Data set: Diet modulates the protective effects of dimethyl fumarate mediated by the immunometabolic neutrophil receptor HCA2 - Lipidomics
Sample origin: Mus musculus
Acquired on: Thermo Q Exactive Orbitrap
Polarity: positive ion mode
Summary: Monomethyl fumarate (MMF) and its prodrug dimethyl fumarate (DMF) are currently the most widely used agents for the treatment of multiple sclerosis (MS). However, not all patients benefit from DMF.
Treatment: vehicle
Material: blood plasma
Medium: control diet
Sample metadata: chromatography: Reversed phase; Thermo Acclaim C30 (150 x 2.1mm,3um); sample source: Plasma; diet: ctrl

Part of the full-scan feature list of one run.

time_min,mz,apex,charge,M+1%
6.76,846.567,5.4e5,3,94
6.76,728.524,5.3e5,1,41
6.76,801.586,5.1e5,-,-
6.76,798.885,4.5e5,-,-
6.76,861.913,4.4e5,-,-
6.76,967.670,2.6e5,-,-
6.76,849.236,2.4e5,-,-
6.81,821.228,4.2e6,3,127
6.81,693.528,1.2e6,-,-
6.81,673.802,1.1e6,3,114
6.81,900.553,4.6e5,-,-
6.81,832.562,3.4e5,-,-
6.81,830.897,3.1e5,-,-
6.81,1247.757,2.5e5,-,-
6.85,599.428,1.3e6,-,-
6.85,783.205,1.1e6,3,123
6.85,802.595,6.2e5,1,47
6.85,820.216,5.3e5,-,-
6.85,815.553,4.2e5,3,128
6.89,806.887,7.6e6,3,75
6.89,1001.687,4.0e6,2,118
6.89,840.898,2.5e6,-,-
6.89,807.890,1.1e6,-,-
6.89,849.900,7.8e5,-,-
6.89,800.877,6.0e5,3,119
6.89,824.580,5.5e5,-,-
6.89,796.871,5.2e5,3,83
6.89,945.155,4.8e5,-,-
6.89,808.226,4.0e5,-,-
6.89,1200.813,3.9e5,2,126
6.89,790.867,3.8e5,-,-
6.89,1046.672,3.5e5,2,100
6.94,675.544,7.9e6,1,46
6.94,791.877,7.8e6,3,123
6.94,979.674,4.9e6,2,111
6.94,697.526,2.7e6,1,42
6.94,800.520,2.1e6,1,34
6.94,826.222,1.5e6,-,-
6.94,768.530,1.3e6,3,135
6.94,786.201,1.1e6,3,112
6.94,772.552,1.1e6,1,55
6.94,1178.800,7.1e5,2,105
6.94,811.212,6.7e5,1,64
6.94,512.467,5.5e5,-,-
6.94,659.126,5.3e5,3,143
6.94,868.510,4.2e5,-,-
6.94,922.641,3.5e5,2,122
6.94,781.862,3.2e5,3,99
6.94,901.129,3.2e5,-,-
6.94,1207.801,3.1e5,-,-
6.94,1229.815,3.0e5,2,127
6.94,1121.764,2.7e5,2,136
6.94,842.914,2.6e5,-,-
6.98,777.202,8.0e6,3,132
6.98,753.855,1.4e6,3,130
6.98,771.527,9.4e5,3,129
6.98,1024.657,7.3e5,2,95
6.98,811.881,6.9e5,-,-
6.98,754.858,5.9e5,-,-
6.98,778.875,5.6e5,-,-
6.98,597.487,5.0e5,-,-
6.98,823.569,3.9e5,-,-
6.98,1164.279,3.8e5,-,-
6.98,794.531,3.2e5,-,-
6.98,1185.790,3.1e5,2,104
6.98,660.131,2.7e5,-,-
7.03,802.536,1.2e7,1,46
7.03,1210.814,7.9e6,1,78
7.03,1215.768,5.0e6,1,77
7.03,957.660,4.6e6,2,97
7.03,1231.743,2.6e6,1,73
7.03,870.523,1.8e6,1,55
7.03,739.179,1.2e6,3,210
7.03,1156.787,1.1e6,2,135
7.03,756.850,9.0e5,-,-
7.03,1252.835,8.6e5,-,-
7.03,816.554,6.1e5,1,50
7.03,678.507,5.1e5,-,-
7.03,1251.832,3.9e5,-,-
7.03,862.563,3.7e5,-,-
7.03,1099.754,3.3e5,2,214
7.08,876.551,9.1e6,1,52
7.08,1372.796,8.1e6,1,75
7.08,1394.778,4.2e6,1,78
7.08,1389.822,3.1e6,1,71
7.08,944.539,1.1e6,1,67
7.08,757.519,8.1e5,-,-
7.08,1417.763,8.0e5,-,-
7.08,945.614,4.0e5,2,80
7.08,1226.808,2.8e5,-,-
7.13,762.527,9.4e6,3,120
7.13,935.648,3.7e6,2,105
7.13,705.554,3.5e6,1,40
7.13,874.556,2.6e6,1,40
7.13,894.523,2.4e6,1,47
7.13,1134.773,2.3e6,2,133
7.13,980.636,2.1e6,2,105
7.13,798.565,2.1e6,1,46
7.13,724.504,1.5e6,3,112
7.13,309.278,1.4e6,1,28
7.13,1002.647,1.3e6,2,104
7.13,1077.739,1.0e6,2,77
7.13,766.538,9.6e5,1,42
7.13,727.536,9.4e5,-,-
7.13,776.575,8.6e5,-,-
7.13,664.468,7.1e5,-,-
7.13,842.511,6.0e5,1,54
7.13,1208.305,5.2e5,2,115
7.13,994.638,3.8e5,-,-
7.13,761.516,3.4e5,-,-
7.13,808.517,3.2e5,-,-
7.13,1141.762,3.2e5,2,83
7.13,1018.681,3.1e5,-,-
7.13,1033.021,3.0e5,3,104
7.13,828.606,2.6e5,-,-
7.18,747.851,9.7e6,3,137
7.18,1112.760,3.1e6,2,118
7.18,913.634,2.8e6,2,107
7.18,791.529,2.1e6,-,-
7.18,704.523,1.7e6,1,40
7.18,757.185,1.3e6,-,-
7.18,709.828,1.3e6,3,112
7.18,880.585,1.3e6,1,56
7.18,1169.716,8.2e5,-,-
7.18,859.516,5.9e5,-,-
7.18,972.123,4.9e5,2,145
7.18,962.510,4.6e5,-,-
7.18,726.505,4.5e5,-,-
7.18,901.592,4.0e5,2,75
7.18,924.108,3.4e5,-,-
7.18,1004.005,3.3e5,3,135
7.18,746.507,3.3e5,-,-
7.18,760.585,3.1e5,-,-
7.23,733.175,9.0e6,3,118
7.23,958.624,3.0e6,2,104
7.23,1055.728,9.7e5,2,115
7.23,634.480,7.8e5,-,-
7.23,727.503,6.2e5,3,73
7.23,742.175,5.4e5,3,202
7.23,1019.016,2.8e5,-,-
7.23,1164.780,2.5e5,-,-
7.28,1090.747,4.3e6,2,133
7.28,776.520,4.3e6,-,-
7.28,936.610,3.6e6,2,99
7.28,891.621,1.8e6,2,94
7.28,928.098,9.9e5,2,83
7.28,950.110,8.3e5,2,105
7.28,844.507,6.9e5,-,-
7.28,757.548,5.4e5,-,-
7.28,1060.220,3.4e5,2,108
7.28,967.979,2.6e5,-,-
7.28,1088.728,2.6e5,-,-
7.32,718.500,9.5e6,3,122
7.32,914.598,2.9e6,2,93
7.32,1033.713,1.4e6,2,112
7.32,695.153,1.1e6,3,142
7.32,850.597,7.7e5,1,49
7.32,829.680,7.6e5,1,66
7.32,906.083,7.6e5,2,111
7.32,951.113,4.9e5,-,-
7.32,804.614,4.0e5,-,-
7.32,990.002,2.8e5,-,-
7.37,1068.733,6.0e6,2,129
7.37,774.565,5.0e6,1,49
7.37,920.539,4.6e6,1,57
7.37,1011.701,1.8e6,2,114
7.37,796.547,1.1e6,1,62
7.37,988.526,9.1e5,1,41
7.37,590.481,8.0e5,-,-
7.37,762.505,7.8e5,1,71
7.37,764.519,7.2e5,1,42
7.37,884.070,6.6e5,2,102
7.37,812.522,5.6e5,-,-
7.37,974.991,5.3e5,-,-
7.37,621.488,4.8e5,-,-
7.37,975.326,3.4e5,-,-
7.37,889.620,3.3e5,-,-
7.37,1120.250,3.0e5,-,-
7.37,959.979,2.8e5,-,-
7.37,925.619,2.7e5,-,-
7.37,880.081,2.5e5,-,-
7.41,1046.720,7.9e6,2,121
7.41,703.825,7.7e6,3,118
7.41,630.447,3.1e6,1,30
7.41,892.584,2.1e6,2,100
7.41,869.608,1.4e6,2,81
7.41,868.525,1.4e6,1,52
7.41,680.478,1.1e6,3,90
7.41,1633.100,1.0e6,-,-
7.41,1611.119,8.0e5,-,-
7.41,780.494,7.3e5,-,-
7.41,938.508,7.0e5,1,58
7.41,937.530,5.6e5,-,-
7.41,910.509,5.2e5,1,69
7.41,1056.514,4.7e5,1,53
7.41,828.047,4.5e5,-,-
7.41,780.458,3.5e5,-,-
7.41,871.113,2.7e5,-,-
7.47,870.523,4.1e6,1,49
7.47,693.528,2.9e6,1,39
